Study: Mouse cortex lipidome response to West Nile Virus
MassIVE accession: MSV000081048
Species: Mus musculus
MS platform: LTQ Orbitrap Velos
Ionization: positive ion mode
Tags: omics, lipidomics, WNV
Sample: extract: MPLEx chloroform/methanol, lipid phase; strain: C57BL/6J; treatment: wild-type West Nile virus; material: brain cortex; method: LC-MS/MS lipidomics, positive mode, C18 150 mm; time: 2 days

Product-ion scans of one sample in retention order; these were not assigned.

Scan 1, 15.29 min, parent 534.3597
m/z 432.258 (8), 433.236 (16), 488.322 (16), 489.291 (100), 489.929 (4).

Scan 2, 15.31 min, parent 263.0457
m/z 107.110 (3), 147.033 (5), 151.116 (4), 161.123 (3), 163.067 (2), 165.068 (4), 217.245 (4), 233.252 (2), 245.159 (100).

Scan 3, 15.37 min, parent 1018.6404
m/z 531.289 (93), 532.346 (100), 534.024 (6), 632.450 (4), 732.316 (2), 739.325 (6), 816.444 (3), 834.613 (4), 835.703 (4), 907.512 (2), 912.276 (5), 933.965 (3), 941.559 (3), 957.604 (4), 968.709 (7), 1000.960 (5).

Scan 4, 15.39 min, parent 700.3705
m/z 283.107 (2), 313.119 (6), 369.181 (18), 487.128 (2), 543.189 (40), 599.251 (100), 655.314 (80).

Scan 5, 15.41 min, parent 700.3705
m/z 312.319 (2), 388.195 (3), 599.525 (4), 639.236 (4), 655.394 (100), 682.574 (3), 683.508 (3).

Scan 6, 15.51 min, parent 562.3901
m/z 167.168 (5), 217.084 (6), 258.210 (4), 266.104 (7), 350.232 (5), 442.373 (4), 451.276 (50), 452.264 (100), 452.954 (4), 485.233 (4), 487.729 (17), 489.384 (4), 501.275 (28), 506.449 (17), 517.356 (15), 530.495 (8), 544.444 (33), 545.340 (10).

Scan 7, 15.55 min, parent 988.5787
m/z 320.005 (42), 334.203 (65), 501.480 (67), 502.199 (54), 585.245 (50), 888.283 (59), 894.733 (59), 897.701 (100), 901.407 (86), 902.635 (40), 903.583 (36), 908.559 (43), 926.696 (42), 929.573 (57), 932.556 (83), 941.837 (40), 970.633 (54), 971.527 (51).

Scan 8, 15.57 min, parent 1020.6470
m/z 352.275 (23), 531.296 (41), 532.366 (23), 546.286 (53), 570.679 (34), 800.639 (28), 834.611 (33), 851.677 (38), 896.409 (23), 933.544 (27), 935.484 (95), 954.750 (100), 958.688 (30), 960.454 (63), 962.484 (26), 976.486 (57), 984.458 (23), 999.384 (34).

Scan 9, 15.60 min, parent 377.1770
m/z 263.046 (10), 264.050 (32), 265.052 (45), 319.109 (3), 320.112 (34), 321.115 (100), 377.177 (50).

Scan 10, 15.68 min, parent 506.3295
m/z 326.058 (6), 345.948 (10), 365.687 (23), 383.380 (55), 408.275 (100), 409.148 (11), 419.418 (5), 426.219 (14), 450.955 (10), 463.265 (23), 488.252 (81), 489.269 (8), 491.410 (9).

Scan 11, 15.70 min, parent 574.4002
m/z 133.056 (3), 177.043 (2), 291.309 (3), 335.273 (4), 389.291 (75), 403.371 (10), 469.181 (3), 529.378 (100), 530.411 (3), 556.286 (18), 557.250 (2).

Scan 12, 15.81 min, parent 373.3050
m/z 125.142 (29), 133.121 (16), 137.033 (21), 187.209 (100), 219.279 (26), 227.109 (20), 273.119 (20), 279.089 (28), 284.266 (18), 285.294 (20), 301.233 (30), 328.312 (71), 328.995 (27), 331.155 (80), 339.106 (32), 345.359 (19), 355.228 (39), 357.154 (30).

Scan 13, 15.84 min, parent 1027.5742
m/z 98.132 (25), 127.907 (18), 140.133 (17), 140.840 (17), 209.945 (17), 352.402 (16), 358.897 (17), 361.273 (100), 370.986 (20), 376.424 (16), 385.275 (58), 486.307 (19), 537.078 (18), 544.152 (22), 569.371 (18), 865.538 (17), 908.491 (21), 997.347 (18).

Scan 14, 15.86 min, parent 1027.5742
m/z 361.311 (8), 385.341 (16), 502.231 (34), 508.317 (14), 526.314 (100), 671.126 (4), 699.336 (5), 841.447 (4), 908.346 (4), 911.526 (5), 917.302 (3), 939.583 (6), 942.573 (9), 947.452 (4), 965.495 (3), 991.657 (3), 1009.575 (9), 1010.642 (5).

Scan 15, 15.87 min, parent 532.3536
m/z 319.109 (4), 375.171 (100), 431.234 (81), 487.297 (28), 532.354 (5).

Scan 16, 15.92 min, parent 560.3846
m/z 169.141 (4), 284.296 (3), 364.218 (3), 419.344 (4), 449.268 (4), 475.163 (4), 497.439 (40), 499.231 (9), 500.535 (5), 501.278 (3), 502.293 (100), 515.349 (37), 517.287 (5), 525.343 (6), 541.839 (5), 542.554 (25), 543.512 (26), 560.387 (12).

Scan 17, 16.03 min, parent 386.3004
m/z 147.012 (9), 150.191 (9), 169.016 (11), 180.087 (15), 215.824 (9), 228.204 (10), 229.152 (19), 230.212 (20), 268.276 (10), 270.270 (9), 295.202 (10), 312.231 (26), 341.189 (100), 344.214 (11), 350.719 (14), 356.272 (9), 368.432 (85), 369.267 (28).

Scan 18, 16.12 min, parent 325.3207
m/z 97.077 (2), 139.119 (3), 167.125 (3), 186.917 (5), 207.246 (2), 217.213 (3), 225.220 (3), 235.170 (8), 253.205 (63), 261.308 (7), 265.090 (3), 271.123 (12), 279.269 (14), 289.305 (16), 290.289 (18), 294.332 (2), 307.243 (100), 308.279 (15).

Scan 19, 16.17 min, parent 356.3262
m/z 129.069 (17), 148.952 (11), 176.147 (14), 226.929 (13), 254.216 (10), 254.999 (17), 273.199 (13), 281.222 (18), 282.175 (24), 292.272 (12), 295.193 (14), 297.191 (21), 297.992 (19), 311.197 (100), 312.215 (12), 320.266 (15), 338.359 (69), 339.352 (25).

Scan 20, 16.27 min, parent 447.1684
m/z 141.054 (8), 159.063 (4), 177.045 (5), 187.056 (3), 215.114 (9), 223.013 (14), 241.137 (11), 243.259 (2), 259.033 (24), 271.157 (15), 279.159 (18), 289.162 (9), 307.177 (2), 335.108 (85), 391.098 (100), 402.299 (2), 429.325 (8), 430.834 (6).

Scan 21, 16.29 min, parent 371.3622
m/z 111.045 (2), 128.974 (30), 146.958 (23), 194.991 (3), 227.079 (2), 241.129 (31), 259.103 (100), 280.217 (27), 295.247 (7), 298.196 (7), 298.923 (2), 308.335 (38), 311.113 (3), 326.261 (16), 329.040 (16), 353.281 (22), 354.310 (9), 355.029 (41).

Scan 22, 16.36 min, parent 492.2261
m/z 90.078 (5), 128.953 (12), 195.036 (28), 205.004 (6), 277.106 (6), 330.658 (7), 391.103 (10), 413.949 (5), 447.169 (100).

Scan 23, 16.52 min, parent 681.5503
m/z 195.015 (12), 212.045 (12), 276.160 (23), 277.247 (20), 278.237 (17), 282.138 (51), 294.186 (100), 352.268 (24), 353.250 (11), 449.404 (11), 487.354 (11), 496.326 (13), 505.437 (13), 525.570 (11), 587.721 (12), 605.496 (19), 623.543 (49), 663.373 (25).

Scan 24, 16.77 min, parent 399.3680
m/z 159.189 (2), 165.111 (7), 199.125 (10), 213.212 (2), 227.173 (2), 233.146 (4), 235.149 (2), 255.191 (26), 273.240 (7), 296.261 (5), 299.155 (100), 316.105 (13), 341.313 (31), 354.334 (3), 363.332 (2), 381.304 (23), 382.224 (7).

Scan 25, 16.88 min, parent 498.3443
m/z 104.107 (5), 105.110 (2), 184.073 (100), 185.077 (41), 186.077 (30), 480.335 (3), 498.342 (3).

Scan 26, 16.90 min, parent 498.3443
m/z 183.998 (66), 184.967 (32), 185.974 (24), 478.426 (5), 479.457 (3), 480.327 (100), 481.201 (3).

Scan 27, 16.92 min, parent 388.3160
m/z 129.003 (10), 163.195 (15), 183.200 (14), 227.183 (8), 255.162 (12), 262.045 (7), 276.028 (8), 288.038 (10), 325.242 (38), 328.118 (13), 332.148 (24), 343.177 (100), 352.298 (16), 353.343 (8), 356.229 (6), 364.990 (35), 370.269 (33), 371.257 (42).

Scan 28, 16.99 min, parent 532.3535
m/z 319.109 (4), 375.171 (100), 431.234 (80), 487.296 (26), 532.352 (4).

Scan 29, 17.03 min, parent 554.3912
m/z 227.144 (2), 283.206 (2), 315.365 (2), 327.324 (3), 380.317 (4), 413.248 (71), 491.395 (3), 495.243 (3), 496.317 (100), 498.219 (5), 509.408 (53), 536.318 (9), 537.375 (5).

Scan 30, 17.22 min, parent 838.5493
m/z 518.393 (3), 651.577 (6), 652.553 (14), 653.595 (100), 654.404 (3), 718.375 (3), 740.692 (12), 751.542 (4), 793.454 (3), 820.517 (5).

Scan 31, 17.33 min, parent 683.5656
m/z 172.155 (17), 198.107 (50), 202.122 (18), 228.093 (34), 256.196 (35), 269.215 (19), 277.228 (25), 279.297 (21), 280.206 (96), 282.234 (16), 294.166 (64), 296.246 (30), 354.329 (37), 386.305 (21), 429.142 (18), 607.603 (83), 625.509 (100), 665.430 (27).

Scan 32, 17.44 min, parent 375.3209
m/z 79.091 (5), 93.104 (9), 107.074 (20), 109.087 (9), 110.976 (15), 125.046 (26), 135.012 (45), 142.151 (16), 153.097 (17), 155.063 (26), 170.079 (23), 172.102 (53), 173.166 (8), 188.006 (100), 216.175 (17), 217.167 (17), 284.295 (5), 319.210 (16).

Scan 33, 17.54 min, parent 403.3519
m/z 103.955 (3), 106.867 (4), 118.881 (4), 128.954 (6), 210.771 (4), 283.261 (25), 284.266 (100), 318.019 (4), 352.860 (5).

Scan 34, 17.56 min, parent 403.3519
m/z 142.079 (4), 245.058 (4), 255.104 (5), 271.181 (8), 283.272 (24), 284.300 (100), 302.177 (4), 318.030 (5), 321.120 (4), 329.186 (42), 340.277 (13), 345.335 (5), 358.365 (61), 367.437 (4), 372.334 (9), 375.398 (7), 385.356 (31), 386.222 (15).

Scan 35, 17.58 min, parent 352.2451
m/z 122.060 (14), 146.062 (11), 165.096 (19), 166.201 (10), 181.070 (13), 192.088 (20), 194.188 (66), 209.185 (30), 210.162 (43), 265.138 (10), 270.131 (12), 282.190 (24), 306.190 (42), 320.300 (30), 323.920 (11), 334.293 (100), 335.392 (39), 350.247 (36).

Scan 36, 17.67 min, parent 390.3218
m/z 169.100 (26), 183.136 (17), 201.927 (14), 227.256 (34), 232.106 (26), 253.994 (17), 260.256 (23), 262.016 (28), 304.957 (50), 308.087 (40), 309.278 (19), 327.206 (66), 330.290 (23), 332.060 (19), 344.118 (23), 345.279 (92), 372.153 (83), 373.253 (100).

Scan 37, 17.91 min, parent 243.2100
m/z 93.014 (6), 109.105 (19), 117.071 (6), 119.130 (5), 121.158 (19), 130.927 (15), 135.056 (8), 142.969 (3), 146.981 (56), 149.103 (12), 159.083 (49), 161.137 (65), 169.152 (4), 173.072 (100), 187.073 (79), 201.106 (34), 213.009 (2).

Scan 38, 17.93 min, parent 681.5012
m/z 172.209 (14), 184.089 (28), 194.973 (27), 294.277 (66), 328.327 (24), 352.372 (25), 407.456 (12), 519.373 (100), 540.456 (26), 545.468 (51), 581.489 (19), 584.229 (15), 586.767 (12), 605.431 (31), 623.562 (49), 649.564 (36), 663.376 (69), 664.443 (34).

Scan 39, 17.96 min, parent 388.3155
m/z 105.007 (5), 163.113 (12), 196.165 (4), 237.293 (4), 249.165 (4), 276.176 (8), 280.268 (11), 283.098 (5), 311.249 (7), 325.143 (31), 331.182 (4), 342.355 (13), 343.251 (100), 344.121 (3), 356.263 (4), 365.963 (7), 370.293 (18), 371.189 (31).

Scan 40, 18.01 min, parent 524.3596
m/z 104.107 (4), 184.073 (100), 185.077 (32), 186.077 (23), 506.351 (3), 524.362 (4).

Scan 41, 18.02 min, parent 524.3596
m/z 184.028 (76), 185.022 (29), 186.029 (21), 496.364 (3), 504.450 (4), 506.384 (100).

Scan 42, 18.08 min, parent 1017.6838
m/z 104.107 (20), 184.073 (100), 478.329 (4), 496.339 (21), 522.355 (4).

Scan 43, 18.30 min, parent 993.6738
m/z 104.107 (92), 105.110 (15), 184.073 (100), 185.076 (17), 186.077 (6), 258.109 (2), 478.328 (7), 479.331 (10), 480.333 (6), 496.339 (34), 497.342 (50), 498.344 (30).

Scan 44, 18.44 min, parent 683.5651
m/z 172.057 (35), 198.111 (42), 202.150 (21), 210.087 (16), 212.150 (15), 228.066 (22), 256.180 (34), 263.141 (17), 269.205 (23), 277.209 (18), 280.169 (74), 286.183 (19), 294.222 (94), 296.291 (26), 354.303 (42), 386.330 (31), 607.471 (51), 625.562 (100).

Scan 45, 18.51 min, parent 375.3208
m/z 107.122 (10), 111.104 (5), 125.122 (13), 135.048 (14), 142.070 (31), 153.157 (11), 155.026 (35), 170.139 (10), 171.021 (13), 172.177 (88), 173.189 (15), 188.184 (100), 202.258 (4), 216.141 (41), 217.183 (40), 284.290 (10), 319.164 (26), 357.259 (12).

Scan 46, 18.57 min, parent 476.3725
m/z 121.074 (5), 135.112 (2), 163.094 (3), 177.111 (4), 263.284 (3), 297.239 (2), 305.182 (3), 319.289 (3), 333.229 (11), 347.281 (4), 413.333 (4), 415.196 (100), 417.314 (17), 431.337 (4), 433.219 (93), 434.321 (4), 458.223 (22), 459.264 (10).

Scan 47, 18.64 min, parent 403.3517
m/z 106.864 (5), 106.924 (4), 117.127 (4), 128.953 (6), 258.981 (4), 261.793 (4), 263.991 (4), 270.054 (4), 283.263 (22), 284.266 (100), 321.018 (4), 329.929 (4).

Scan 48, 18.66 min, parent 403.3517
m/z 155.191 (5), 215.177 (4), 221.245 (6), 233.193 (3), 249.199 (8), 283.249 (41), 284.320 (100), 318.107 (7), 327.328 (6), 329.262 (28), 339.079 (4), 343.090 (4), 344.400 (4), 357.240 (7), 358.401 (14), 361.316 (6), 367.200 (9), 385.313 (41).

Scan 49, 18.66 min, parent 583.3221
m/z 98.984 (4), 128.954 (5), 155.010 (17), 167.979 (13), 184.071 (2), 188.943 (2), 188.984 (2), 226.140 (2), 283.258 (3), 314.277 (4), 341.303 (6), 437.203 (56), 498.255 (100).

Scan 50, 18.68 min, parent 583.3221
m/z 341.270 (33), 498.254 (15), 565.306 (100), 566.009 (3).

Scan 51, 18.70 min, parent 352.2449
m/z 135.150 (9), 145.075 (5), 147.114 (5), 151.094 (7), 165.178 (5), 193.062 (12), 222.117 (11), 233.172 (5), 238.168 (4), 239.181 (9), 275.158 (5), 279.068 (5), 292.044 (7), 293.842 (5), 306.271 (12), 320.293 (23), 323.946 (5), 334.273 (100).

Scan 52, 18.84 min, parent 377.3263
m/z 171.160 (15), 188.023 (19), 190.013 (13), 195.061 (36), 227.258 (19), 233.015 (19), 250.288 (15), 251.071 (13), 265.041 (14), 271.261 (14), 277.200 (11), 279.103 (23), 292.015 (15), 315.309 (16), 317.061 (25), 359.329 (100), 360.304 (39), 377.325 (71).

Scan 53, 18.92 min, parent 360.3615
m/z 113.127 (1), 119.133 (15), 136.090 (1), 169.949 (1), 195.085 (1), 240.303 (23), 242.204 (3), 248.135 (1), 263.026 (1), 343.396 (1), 344.276 (1), 360.366 (100).

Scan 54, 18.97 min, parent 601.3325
m/z 195.250 (11), 242.167 (12), 293.150 (10), 341.344 (31), 388.255 (21), 397.199 (15), 471.447 (11), 472.321 (11), 509.267 (15), 528.358 (10), 540.440 (13), 541.193 (18), 556.517 (10), 565.412 (11), 566.590 (12), 583.365 (100), 584.201 (21), 595.126 (33).

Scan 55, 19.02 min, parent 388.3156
m/z 135.089 (9), 147.021 (6), 163.113 (15), 219.173 (10), 249.194 (6), 267.937 (5), 270.227 (6), 285.273 (6), 290.189 (4), 325.095 (31), 325.787 (13), 341.697 (5), 343.149 (100), 343.797 (7), 353.213 (8), 356.297 (8), 370.251 (43), 371.235 (58).

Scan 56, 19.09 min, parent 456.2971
m/z 91.982 (3), 95.085 (3), 165.088 (3), 313.273 (31), 314.276 (22), 315.279 (100), 372.031 (3), 434.849 (3).

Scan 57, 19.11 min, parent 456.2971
m/z 271.197 (4), 313.201 (4), 314.309 (3), 315.257 (16), 393.445 (3), 411.325 (14), 436.320 (5), 438.250 (100), 439.316 (2).

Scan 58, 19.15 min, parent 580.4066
m/z 183.994 (17), 439.305 (21), 498.263 (7), 519.096 (5), 520.487 (3), 522.364 (100), 525.202 (2), 535.369 (2), 545.520 (2), 562.464 (7), 563.415 (2).

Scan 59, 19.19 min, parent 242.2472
m/z 138.937 (6), 196.100 (8), 213.111 (8), 224.172 (17), 225.119 (19), 242.250 (100).

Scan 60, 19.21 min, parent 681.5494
m/z 172.081 (6), 210.130 (3), 256.171 (8), 280.263 (6), 285.173 (6), 292.160 (23), 294.232 (4), 310.334 (9), 352.267 (4), 354.320 (3), 544.521 (4), 545.451 (14), 587.481 (4), 605.543 (7), 621.364 (3), 623.539 (100), 663.345 (12), 672.724 (26).

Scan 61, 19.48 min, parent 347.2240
m/z 142.084 (2), 144.063 (4), 170.063 (11), 204.038 (3), 206.000 (30), 264.116 (46), 330.184 (100).

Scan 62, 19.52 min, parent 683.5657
m/z 172.115 (20), 198.096 (13), 210.161 (16), 242.144 (9), 276.303 (6), 277.263 (8), 280.284 (25), 286.241 (9), 292.174 (7), 294.226 (41), 296.276 (18), 316.233 (9), 354.303 (13), 386.339 (13), 481.325 (8), 607.592 (21), 625.482 (100), 665.428 (10).

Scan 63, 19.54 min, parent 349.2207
m/z 142.106 (2), 169.996 (13), 208.087 (35), 233.085 (2), 266.180 (47), 331.268 (8), 332.130 (100), 333.032 (2).

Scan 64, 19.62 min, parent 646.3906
m/z 184.073 (100), 286.990 (22), 287.993 (6), 341.304 (14), 465.234 (12), 466.238 (40).

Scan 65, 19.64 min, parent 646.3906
m/z 183.980 (36), 286.938 (10), 287.981 (3), 341.304 (5), 364.322 (3), 465.192 (26), 466.247 (100), 505.428 (12), 548.454 (3), 561.332 (4), 565.366 (6), 582.525 (4), 583.341 (90), 584.622 (4), 587.634 (5), 588.488 (11), 601.364 (15), 628.396 (22).

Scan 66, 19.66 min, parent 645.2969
m/z 220.131 (3), 249.133 (3), 286.990 (46), 465.234 (100), 645.296 (37).

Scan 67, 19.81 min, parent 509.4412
m/z 222.945 (3), 228.164 (3), 230.083 (100), 321.116 (3), 338.300 (7), 367.197 (6), 368.348 (48), 397.135 (3), 411.406 (4), 421.247 (3), 422.309 (20), 423.962 (3), 433.355 (16), 451.379 (8), 453.110 (88), 453.784 (5), 464.243 (7), 491.298 (16).

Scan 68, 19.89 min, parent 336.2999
m/z 125.096 (3), 149.137 (3), 151.107 (3), 184.188 (3), 212.229 (5), 221.179 (4), 226.152 (6), 235.162 (3), 238.137 (5), 240.170 (3), 254.294 (4), 280.264 (4), 293.298 (3), 295.094 (3), 301.268 (32), 318.328 (10), 319.269 (100), 327.339 (2).

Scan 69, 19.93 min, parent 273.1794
m/z 149.183 (100), 151.197 (63), 161.182 (46), 173.099 (29), 191.194 (24), 213.033 (14), 217.046 (86), 227.152 (57), 255.233 (90).

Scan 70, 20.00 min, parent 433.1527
m/z 158.997 (3), 171.093 (3), 215.106 (11), 223.010 (8), 245.038 (13), 271.222 (5), 279.084 (33), 320.996 (40), 322.913 (4), 335.137 (30), 377.095 (100), 398.337 (3), 415.278 (3), 416.450 (8).

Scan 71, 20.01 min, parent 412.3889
m/z 95.051 (13), 100.941 (14), 128.953 (33), 142.829 (14), 217.015 (20), 218.021 (26), 242.094 (100), 282.143 (13), 297.348 (16), 301.107 (51), 301.139 (44), 328.079 (34), 370.127 (23), 396.735 (14).

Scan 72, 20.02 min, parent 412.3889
m/z 113.102 (28), 140.878 (18), 194.172 (29), 235.135 (20), 269.106 (30), 311.903 (28), 327.299 (29), 331.268 (34), 349.047 (41), 357.012 (73), 366.036 (32), 367.389 (75), 369.121 (31), 370.040 (41), 377.335 (26), 383.220 (52), 394.184 (91), 395.225 (100).

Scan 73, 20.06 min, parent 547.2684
m/z 164.894 (24), 220.934 (89), 264.217 (10), 282.037 (10), 339.305 (21), 340.343 (19), 374.307 (10), 448.341 (9), 473.205 (13), 487.347 (14), 488.566 (14), 489.282 (32), 490.330 (12), 491.317 (81), 502.302 (11), 528.528 (22), 529.514 (100), 530.477 (29).

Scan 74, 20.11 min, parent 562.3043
m/z 334.161 (6), 390.245 (6), 394.349 (4), 421.417 (16), 427.395 (5), 433.259 (100), 463.341 (5), 477.149 (5), 489.292 (6), 499.404 (15), 501.410 (6), 502.356 (9), 504.178 (42), 505.121 (6), 506.252 (81), 517.425 (21), 544.218 (49), 545.410 (11).
